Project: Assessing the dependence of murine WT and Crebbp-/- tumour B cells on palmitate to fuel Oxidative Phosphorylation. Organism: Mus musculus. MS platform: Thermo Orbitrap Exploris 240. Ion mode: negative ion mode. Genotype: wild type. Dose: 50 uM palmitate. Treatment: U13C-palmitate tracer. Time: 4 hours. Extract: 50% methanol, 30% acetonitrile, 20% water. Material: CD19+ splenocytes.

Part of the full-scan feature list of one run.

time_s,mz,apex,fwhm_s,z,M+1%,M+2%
1082,165.058,6.0e4,5,-,-,-
1083,94.993,4.4e5,4,-,-,-
1084,73.030,3.9e5,8,-,-,-
1086,162.960,9.8e4,15,-,-,-
1086,77.016,3.7e4,255,-,-,-
1087,165.058,6.4e4,19,1,19,-
1092,91.022,5.5e5,64,-,-,-
1092,94.993,4.3e5,17,-,-,-
1092,172.970,1.4e5,181,-,-,-
1096,191.020,6.7e4,181,-,-,-
1097,80.965,7.3e5,42,-,-,-
1099,96.970,4.1e5,76,-,-,-
1099,162.960,8.5e4,7,-,-,-
1099,195.906,8.1e4,8,-,-,-
1099,272.883,3.9e4,10,-,-,-
1099,118.051,3.6e4,229,-,-,-
1102,117.929,1.2e5,5,-,-,-
1102,164.939,6.6e4,139,-,-,-
1106,90.971,5.7e5,34,-,-,-
1106,162.960,8.5e4,14,-,-,-
1107,168.961,6.5e4,169,-,-,-
1109,165.058,6.6e4,23,-,-,-
1110,94.993,4.2e5,13,-,-,-
1111,73.030,4.0e5,35,-,-,-
1111,74.025,1.2e5,14,-,-,-
1113,89.024,3.0e5,45,-,-,-
1115,92.035,7.9e4,253,-,-,-
1121,90.971,5.6e5,8,-,-,-
1121,94.993,4.1e5,4,-,-,-
1121,228.928,3.7e4,164,-,-,-
1122,105.038,5.0e4,240,-,-,-
1122,74.994,4.6e4,201,-,-,-
1124,194.906,6.7e5,4,-,-,-
1124,195.906,1.1e5,4,-,-,-
1127,169.098,5.4e5,62,-,-,-
1131,89.024,3.1e5,19,-,-,-
1132,94.993,4.0e5,17,-,-,-
1134,162.960,8.3e4,15,-,-,-
1139,114.952,3.7e4,108,-,-,-
1140,169.098,6.0e5,30,-,-,-
1140,580.258,9.5e4,203,1,29,-
1141,90.971,5.8e5,12,-,-,-
1141,256.890,7.8e4,168,-,-,-
1142,74.025,1.3e5,34,-,-,-
1142,196.936,8.2e4,202,-,-,-
1142,240.022,7.6e4,150,-,-,-
1142,266.038,5.9e4,149,-,-,-
1143,73.030,3.9e5,22,-,-,-
1143,102.056,1.3e5,252,-,-,-
1146,305.994,1.1e5,167,-,-,-
1149,73.030,4.3e5,7,-,-,-
1151,328.925,1.5e5,193,-,-,-
1151,411.958,5.8e4,21,-,-,-
1151,94.982,4.7e4,8,-,-,-
1152,371.966,5.9e4,32,-,-,-
1153,140.025,5.9e5,20,1,8,-
1153,195.906,3.4e5,4,-,-,-
1153,272.883,2.0e5,4,-,-,-
1153,192.911,1.2e5,4,-,-,-
1153,166.016,1.0e5,20,-,-,-
1153,117.929,7.8e4,5,-,-,-
1153,190.016,5.8e4,21,-,-,-
1153,141.021,4.2e4,15,-,-,-
1154,235.121,2.7e5,19,1,15,-
1154,473.283,1.2e5,18,1,37,-
1154,292.192,7.1e4,19,-,-,-
1154,111.000,4.9e4,11,-,-,-
1154,90.010,4.4e4,16,-,-,-
1155,237.124,6.0e5,182,-,-,-
1155,312.011,2.3e5,36,-,-,-
1155,221.155,1.8e5,19,1,17,-
1155,406.902,1.0e5,102,-,-,-
1155,174.955,9.2e4,29,-,-,-
1155,361.260,6.8e4,14,-,-,-
1155,226.181,5.0e4,22,-,-,-
1155,204.913,4.9e4,45,-,-,-
1155,286.014,4.6e4,22,-,-,-
1156,91.022,5.6e5,18,-,-,-
1156,154.947,2.3e5,27,-,-,-
1156,173.957,1.4e5,31,1,17,-
1156,294.904,4.2e4,29,-,-,-
1157,205.160,3.8e5,21,-,-,-
1158,162.960,1.8e5,25,-,-,-
1158,228.932,1.6e5,34,-,-,-
1158,272.019,1.5e5,43,-,-,-
1158,290.029,1.3e5,45,-,-,-
1158,444.199,9.8e4,40,-,-,-
1158,377.983,8.9e4,25,-,-,-
1158,281.151,5.1e4,21,-,-,-
1158,355.187,3.9e4,19,-,-,-
1158,149.108,6.7e5,34,-,-,-
1158,189.132,1.3e5,18,-,-,-
1158,308.057,7.3e4,184,-,-,-
1158,336.327,5.5e4,14,-,-,-
1158,244.906,4.6e4,33,-,-,-
1158,527.133,4.0e4,38,-,-,-
1158,392.863,3.9e4,26,-,-,-
1158,160.077,3.8e4,16,-,-,-
1159,272.883,2.0e5,4,-,-,-
1159,232.925,1.7e5,31,-,-,-
1159,106.041,1.7e5,4,-,-,-
1159,83.025,9.2e4,4,-,-,-
1159,192.911,8.3e4,4,-,-,-
1159,194.940,7.0e4,25,-,-,-
1159,206.163,5.6e4,18,-,-,-
1159,310.902,3.7e4,27,-,-,-
1159,250.145,3.6e4,19,-,-,-
1160,118.918,3.9e4,40,-,-,-
1161,73.030,4.5e5,11,-,-,-
1162,165.058,9.3e4,45,-,-,-
1162,183.082,4.0e4,11,-,-,-
1165,235.954,7.3e4,32,-,-,-
1166,313.931,3.6e4,37,-,-,-
1167,106.041,2.3e5,7,-,-,-
1169,73.030,4.5e5,19,-,-,-
1169,162.960,1.1e5,20,-,-,-
1173,165.058,9.1e4,4,-,-,-
1174,358.880,5.4e4,94,-,-,-
1174,76.988,5.3e4,6,-,-,-
1177,165.058,9.0e4,7,-,-,-
1179,74.025,1.0e5,93,-,-,-
1183,149.108,5.6e5,4,-,-,-
1184,106.041,2.4e5,9,-,-,-
1184,165.058,9.1e4,6,-,-,-
1184,107.036,4.5e4,10,-,-,-
1186,76.988,4.4e4,7,-,-,-
1188,80.965,7.3e5,13,-,-,-
1188,149.108,6.1e5,6,-,-,-
1188,73.030,4.8e5,18,-,-,-
1190,165.058,9.1e4,6,-,-,-
1192,176.010,1.3e5,55,-,-,-
1193,149.108,6.7e5,5,-,-,-
1194,165.058,1.0e5,10,-,-,-
1195,126.905,9.8e4,33,-,-,-
1197,237.124,6.1e5,6,-,-,-
1205,80.965,7.4e5,10,-,-,-
1208,165.058,1.0e5,9,-,-,-
1212,80.965,6.9e5,5,-,-,-
1213,237.124,6.4e5,28,-,-,-
1213,106.041,1.8e5,4,-,-,-
1213,277.931,5.3e4,127,-,-,-
1213,82.041,4.0e4,33,-,-,-
1213,166.051,3.6e4,8,-,-,-
1216,200.119,6.3e5,77,-,-,-
1217,337.898,4.5e4,79,-,-,-
1220,80.965,7.2e5,6,-,-,-
1222,302.928,4.6e4,105,-,-,-
1223,257.925,5.0e4,102,-,-,-
1225,106.041,1.3e5,4,-,-,-
1225,280.903,5.5e4,118,-,-,-
1226,80.965,7.4e5,7,-,-,-
1227,336.898,1.3e5,135,-,-,-
1228,440.872,4.2e4,78,-,-,-
1230,200.119,6.4e5,13,-,-,-
1232,258.921,1.8e5,129,-,-,-
1236,276.932,2.7e5,169,-,-,-
1239,80.965,7.4e5,10,-,-,-
1240,242.961,5.4e4,90,-,-,-
1241,237.124,6.8e5,19,-,-,-
1243,165.058,1.1e5,32,-,-,-
1243,166.051,4.0e4,45,-,-,-
1244,76.988,6.2e4,5,-,-,-
1246,73.030,5.1e5,83,-,-,-
1246,380.905,5.5e4,93,-,-,-
1251,80.965,7.0e5,8,-,-,-
1253,275.935,6.8e4,127,-,-,-
1254,164.984,4.4e4,100,-,-,-
1255,116.035,4.2e4,15,-,-,-
1259,165.058,1.1e5,16,-,-,-
1262,76.988,4.4e4,3,-,-,-
1265,165.058,1.1e5,11,-,-,-
1265,74.025,9.1e4,9,-,-,-
1266,169.098,6.9e5,30,-,-,-
1266,200.119,6.3e5,35,-,-,-
1269,80.965,7.3e5,8,-,-,-
1271,106.041,4.0e5,4,-,-,-
1271,83.025,1.2e5,4,-,-,-
1271,91.030,6.9e4,6,-,-,-
1271,82.041,3.7e4,21,-,-,-
1271,166.059,3.6e4,16,-,-,-
1272,237.124,7.2e5,32,-,-,-
1272,76.988,8.0e4,3,-,-,-
1273,80.965,7.4e5,9,-,-,-
1273,200.119,6.3e5,12,-,-,-
1274,169.098,7.2e5,8,-,-,-
1276,165.058,1.0e5,12,-,-,-
1276,313.286,7.1e4,27,-,-,-
1277,74.025,9.7e4,62,-,-,-
1280,169.098,6.9e5,5,-,-,-
1282,237.124,7.2e5,18,-,-,-
1287,106.041,1.6e5,4,-,-,-
1289,165.058,1.1e5,17,-,-,-
1289,166.050,4.1e4,112,-,-,-
1290,73.030,5.1e5,24,-,-,-
1293,169.098,7.2e5,13,-,-,-
1299,169.098,7.4e5,8,-,-,-
1302,149.108,7.3e5,11,-,-,-
1305,165.058,1.1e5,8,-,-,-
1314,169.098,6.9e5,7,-,-,-
1315,237.124,7.0e5,10,-,-,-
1321,149.108,6.9e5,31,-,-,-
1322,166.051,3.8e4,6,-,-,-
1323,166.057,6.1e4,9,-,-,-
1327,73.030,5.2e5,37,-,-,-
1331,237.124,6.9e5,12,-,-,-
1334,169.098,7.3e5,23,-,-,-
1335,166.050,4.1e4,12,-,-,-
1335,165.058,1.2e5,45,-,-,-
1338,106.041,2.1e5,4,-,-,-
1338,107.036,4.1e4,9,-,-,-
1339,237.124,7.2e5,13,-,-,-
1346,169.098,7.3e5,9,-,-,-
1350,73.030,5.0e5,20,-,-,-
1353,237.124,7.4e5,9,-,-,-
1353,169.098,7.4e5,9,-,-,-
1353,149.108,6.4e5,9,-,-,-
1357,166.049,4.3e4,23,-,-,-
1361,149.108,6.1e5,4,-,-,-
1361,165.058,1.2e5,22,-,-,-
